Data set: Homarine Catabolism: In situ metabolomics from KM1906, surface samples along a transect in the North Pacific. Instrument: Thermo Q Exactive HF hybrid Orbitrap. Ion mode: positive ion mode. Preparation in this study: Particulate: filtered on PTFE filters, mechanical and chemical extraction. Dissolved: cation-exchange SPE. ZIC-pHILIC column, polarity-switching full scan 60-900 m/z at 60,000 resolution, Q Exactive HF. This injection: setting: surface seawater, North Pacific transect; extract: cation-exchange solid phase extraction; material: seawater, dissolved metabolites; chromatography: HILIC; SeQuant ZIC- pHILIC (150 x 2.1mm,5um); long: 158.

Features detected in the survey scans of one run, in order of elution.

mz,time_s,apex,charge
202.107,135,3.4e4,-
193.097,135,3.3e4,-
276.157,135,3.3e4,-
140.082,135,3.3e4,-
164.107,135,3.3e4,-
155.082,135,3.2e4,-
249.123,135,3.1e4,-
120.081,135,3.1e4,-
225.123,135,3.0e4,-
109.076,135,2.9e4,-
244.264,135,2.8e4,-
225.066,135,2.8e4,-
149.071,135,2.8e4,-
226.107,135,2.6e4,-
191.084,135,2.6e4,-
145.097,135,2.5e4,-
237.123,135,2.4e4,-
182.081,135,2.4e4,-
199.108,135,2.4e4,-
251.139,135,2.2e4,-
199.049,135,2.2e4,-
201.112,135,2.2e4,-
173.081,136,5.9e4,-
164.071,136,5.6e4,-
315.158,136,5.2e4,-
169.097,136,4.8e4,-
235.118,136,4.5e4,-
189.066,136,4.0e4,-
193.134,136,3.9e4,-
195.088,136,3.6e4,-
96.056,136,3.5e4,-
173.129,136,3.5e4,-
191.111,136,3.4e4,-
111.044,136,3.1e4,-
316.285,136,2.4e4,-
84.045,136,2.3e4,-
134.097,136,1.9e4,-
252.144,137,7.3e4,-
315.301,137,6.9e4,-
166.050,137,3.0e4,-
106.066,137,2.8e4,-
88.051,137,2.8e4,-
227.317,137,2.4e4,-
138.085,137,2.1e4,-
184.108,138,2.0e4,-
162.985,138,1.8e4,-
230.248,139,6.6e4,-
148.035,141,1.7e4,-
91.051,142,3.5e4,-
163.050,142,2.9e4,-
219.048,142,2.6e4,-
256.059,142,2.1e4,-
234.918,142,1.8e4,-
100.040,142,1.5e4,-
382.130,143,2.2e4,-
208.935,143,2.0e4,-
212.033,144,2.9e4,-
478.865,144,2.7e4,-
168.946,144,2.0e4,-
117.066,144,2.0e4,-
143.107,144,1.8e4,-
160.023,144,1.7e4,-
240.919,144,1.7e4,-
186.149,144,1.5e4,-
313.178,144,3.6e4,-
144.928,144,3.5e4,-
112.112,144,1.9e4,-
215.164,144,1.6e4,-
78.956,144,1.5e4,-
99.092,145,4.8e4,-
278.903,145,3.4e4,-
137.107,145,1.9e4,-
361.253,145,1.9e4,-
223.957,146,3.7e4,-
193.102,146,3.4e4,-
251.223,146,1.9e4,-
114.067,146,1.7e4,-
90.111,146,1.5e4,-
72.045,147,3.0e4,-
218.936,147,2.3e4,-
144.077,147,2.1e4,-
353.936,149,4.4e4,-
179.064,149,2.4e4,-
177.969,149,2.0e4,-
209.154,149,1.7e4,-
356.881,149,1.7e4,-
128.071,150,5.2e4,-
175.971,150,1.7e4,-
227.201,150,1.6e4,-
288.113,151,2.6e4,-
358.235,151,2.6e4,-
355.934,151,2.5e4,-
149.014,151,1.8e4,-
107.967,152,2.7e4,-
218.212,152,1.8e4,-
366.373,152,1.6e4,-
184.061,153,2.2e4,-
399.891,154,1.9e4,-
416.373,154,1.5e4,-
401.888,155,2.1e4,-
155.082,155,2.0e4,-
162.033,156,3.2e4,-
150.128,156,1.6e4,-
140.082,156,1.5e4,-
138.055,157,7.1e4,-
123.056,157,4.7e4,-
114.055,157,2.1e4,-
140.959,157,1.5e4,-
278.212,157,1.4e4,-
187.050,158,3.1e4,-
148.059,158,2.0e4,-
167.082,158,1.7e4,-
113.079,158,1.6e4,-
304.248,160,1.8e4,-
460.270,160,2.3e4,-
124.097,162,3.4e4,-
84.056,163,5.2e4,-
194.997,163,1.6e4,-
315.301,163,1.6e4,-
209.154,163,1.5e4,-
438.379,164,1.8e4,-
400.888,165,6.9e4,-
208.181,165,2.2e4,-
319.055,165,1.7e4,-
243.207,167,2.2e4,-
85.052,167,1.9e4,-
253.128,167,1.6e4,-
432.238,167,1.5e4,-
384.146,168,1.8e4,-
124.112,168,1.7e4,-
230.175,168,1.5e4,-
69.045,169,6.8e4,-
116.053,169,2.6e4,-
146.081,169,2.2e4,-
270.155,169,2.0e4,-
428.276,169,1.7e4,-
140.011,169,1.7e4,-
165.139,169,1.7e4,-
200.968,169,1.5e4,-
416.374,170,1.8e4,-
203.139,171,1.9e4,-
273.254,171,1.7e4,-
316.188,171,1.4e4,-
88.022,172,1.5e4,-
233.186,173,1.9e4,-
191.013,173,1.6e4,-
70.041,173,1.6e4,-
65.027,173,1.5e4,-
126.055,174,1.9e4,-
263.042,174,1.7e4,-
99.045,174,1.5e4,-
235.081,175,3.3e4,-
213.065,175,1.4e4,-
131.076,176,7.2e4,-
147.077,177,3.1e4,-
521.359,177,1.8e4,-
185.117,177,1.7e4,-
105.034,177,1.5e4,-
160.133,177,1.5e4,-
322.910,177,2.3e4,-
297.042,177,1.9e4,-
382.877,177,1.9e4,-
197.021,177,1.7e4,-
86.084,177,1.5e4,-
109.065,177,1.5e4,-
216.066,178,6.2e4,-
153.057,178,2.2e4,-
227.311,178,1.9e4,-
133.064,178,1.6e4,-
349.005,178,1.6e4,-
117.066,178,1.5e4,-
304.176,179,1.5e4,-
469.939,179,1.5e4,-
305.107,181,1.5e4,-
176.043,181,1.4e4,-
278.203,183,1.4e4,-
182.081,184,1.7e4,-
447.347,184,1.5e4,-
140.011,184,1.4e4,-
335.978,185,4.1e4,-
169.097,185,1.6e4,-
275.278,185,1.5e4,-
143.082,186,2.4e4,-
150.128,186,1.7e4,-
396.916,187,3.3e4,-
141.983,187,2.0e4,-
185.154,187,1.8e4,-
151.112,187,1.7e4,-
284.295,187,1.5e4,-
250.051,188,3.9e4,-
150.091,188,1.8e4,-
262.238,188,1.6e4,-
192.123,188,1.6e4,-
168.102,188,1.5e4,-
184.108,188,1.5e4,-
340.348,189,2.5e4,-
338.056,189,2.3e4,-
552.871,189,1.9e4,-
172.133,189,1.6e4,-
355.935,189,1.5e4,-
136.112,191,2.0e4,-
343.154,191,1.6e4,-
142.098,192,1.9e4,-
384.146,192,1.5e4,-
153.066,193,1.8e4,-
133.064,193,1.5e4,-
367.332,193,1.5e4,-
304.248,194,1.8e4,-
170.154,194,1.5e4,-
249.185,195,1.7e4,-
153.128,195,1.5e4,-
318.300,196,1.8e4,-
239.952,196,1.6e4,-
218.936,197,1.7e4,-
359.054,197,1.6e4,-
382.130,197,1.5e4,-
209.154,197,1.5e4,-
72.045,198,1.7e4,-
399.395,198,1.5e4,-
202.108,199,1.8e4,-
227.212,200,1.5e4,-
140.034,203,6.8e4,-
168.946,203,1.9e4,-
198.149,203,1.5e4,-
122.024,204,4.6e4,-
270.038,206,1.5e4,-
106.066,207,2.7e4,-
197.129,207,2.4e4,-
170.154,207,2.2e4,-
141.066,207,1.9e4,-
416.374,207,1.8e4,-
234.134,207,1.8e4,-
175.108,207,1.6e4,-
144.077,207,1.5e4,-
174.033,207,1.5e4,-
96.056,208,6.0e4,-
107.061,208,4.3e4,-
84.056,208,3.3e4,-
123.056,208,3.1e4,-
144.081,208,2.7e4,-
134.097,208,2.2e4,-
75.094,208,2.1e4,-
136.062,208,1.6e4,-
334.310,208,1.5e4,-
306.181,208,1.4e4,-
85.051,209,3.7e4,-
227.309,209,1.8e4,-
97.051,209,1.8e4,-
108.045,209,1.7e4,-
121.051,209,1.5e4,-
105.045,210,4.3e4,-
113.071,210,3.8e4,-
70.041,210,2.9e4,-
117.067,210,2.3e4,-
179.064,210,2.2e4,-
183.169,210,1.9e4,-
369.135,210,7.3e4,-
128.082,210,2.6e4,-
330.264,210,1.7e4,-
148.039,210,1.6e4,-
122.071,210,1.6e4,-
304.176,210,1.6e4,-
160.133,210,1.5e4,-
258.279,210,1.4e4,-
84.058,211,3.1e4,-
278.903,211,2.6e4,-
126.128,211,2.0e4,-
153.077,211,1.9e4,-
184.038,211,1.8e4,-
202.144,211,1.6e4,-
182.970,211,1.5e4,-
246.243,212,1.6e4,-
194.997,212,1.5e4,-
121.040,213,6.3e4,-
150.113,213,3.8e4,-
126.075,213,2.5e4,-
105.034,213,1.8e4,-
246.134,213,1.7e4,-
304.248,213,1.7e4,-
447.347,213,1.6e4,-
126.055,213,1.6e4,-
214.984,213,1.6e4,-
102.055,214,2.4e4,-
270.155,214,2.1e4,-
255.075,214,1.6e4,-
140.082,215,1.9e4,-
128.144,215,1.8e4,-
143.107,215,1.7e4,-
173.071,216,2.9e4,-
453.405,216,2.7e4,-
475.298,216,2.6e4,-
68.050,216,2.3e4,-
460.270,216,1.8e4,-
343.154,216,1.6e4,-
151.112,216,1.6e4,-
239.952,217,2.8e4,-
371.327,217,2.3e4,-
199.054,217,2.1e4,-
182.027,217,1.9e4,-
275.277,217,1.9e4,-
198.149,217,1.7e4,-
212.165,217,1.7e4,-
537.166,217,1.4e4,-
216.095,218,4.3e4,-
524.962,218,2.5e4,-
113.060,218,2.1e4,-
185.117,218,1.8e4,-
166.108,218,1.7e4,-
318.300,218,1.7e4,-
240.232,218,1.5e4,-
384.146,218,1.5e4,-
117.068,219,3.9e4,-
138.066,219,3.2e4,-
709.515,219,2.1e4,-
100.040,219,1.7e4,-
253.128,219,1.7e4,-
264.160,219,1.5e4,-
211.096,219,1.4e4,-
548.038,220,2.5e4,-
148.087,220,1.6e4,-
273.976,221,7.3e4,-
320.128,221,4.0e4,-
324.217,221,2.5e4,-
313.968,221,1.9e4,-
134.097,221,1.6e4,-
159.022,221,1.5e4,-
261.143,221,1.5e4,-
304.285,221,1.5e4,-
157.097,222,3.5e4,-
112.087,222,2.8e4,-
438.379,222,2.3e4,-
225.123,222,1.9e4,-
425.267,222,1.8e4,-
148.039,222,1.5e4,-
119.086,222,1.5e4,-
127.050,223,3.8e4,-
218.211,223,2.0e4,-
136.112,223,1.6e4,-
209.102,223,3.0e4,-
131.163,223,2.3e4,-
390.009,223,2.2e4,-
209.013,223,2.2e4,-
181.015,223,2.1e4,-
125.096,223,1.8e4,-
432.238,223,1.7e4,-
124.112,223,1.7e4,-
129.066,224,3.7e4,-
384.359,224,3.6e4,-
356.279,224,2.4e4,-
145.097,224,2.3e4,-
485.064,224,2.1e4,-
316.285,224,2.1e4,-
196.080,224,1.7e4,-
139.075,224,1.7e4,-
230.085,224,1.7e4,-
180.982,224,1.7e4,-
233.186,224,1.4e4,-
84.045,225,5.3e4,-
111.044,225,2.0e4,-
139.112,225,1.7e4,-
382.130,225,1.7e4,-
99.064,226,3.1e4,-
482.406,226,1.7e4,-
136.039,226,1.5e4,-
118.075,227,5.7e4,-
191.164,227,2.8e4,-
231.134,227,2.6e4,-
192.087,227,2.3e4,-
239.128,227,1.9e4,-
140.011,227,1.8e4,-
165.066,227,1.7e4,-
306.181,227,1.7e4,-
127.112,227,1.5e4,-
227.305,228,2.2e4,-
141.983,228,1.9e4,-
118.077,228,1.6e4,-
400.888,229,6.3e4,-
164.107,229,1.9e4,-
200.968,229,1.7e4,-
83.050,229,1.6e4,-
425.267,230,1.8e4,-
93.070,230,1.7e4,-
198.113,230,1.5e4,-
161.005,231,7.2e4,-
315.301,231,4.3e4,-
474.894,231,3.9e4,-
117.068,231,3.4e4,-
273.254,231,2.3e4,-
399.891,231,2.0e4,-
88.096,231,1.8e4,-
194.997,231,1.6e4,-
239.149,231,1.5e4,-
117.041,232,2.5e4,-
71.069,232,2.3e4,-
202.217,232,2.0e4,-
202.032,232,2.0e4,-
318.300,232,1.8e4,-
226.128,232,1.7e4,-
154.123,232,1.5e4,-
222.112,232,1.4e4,-
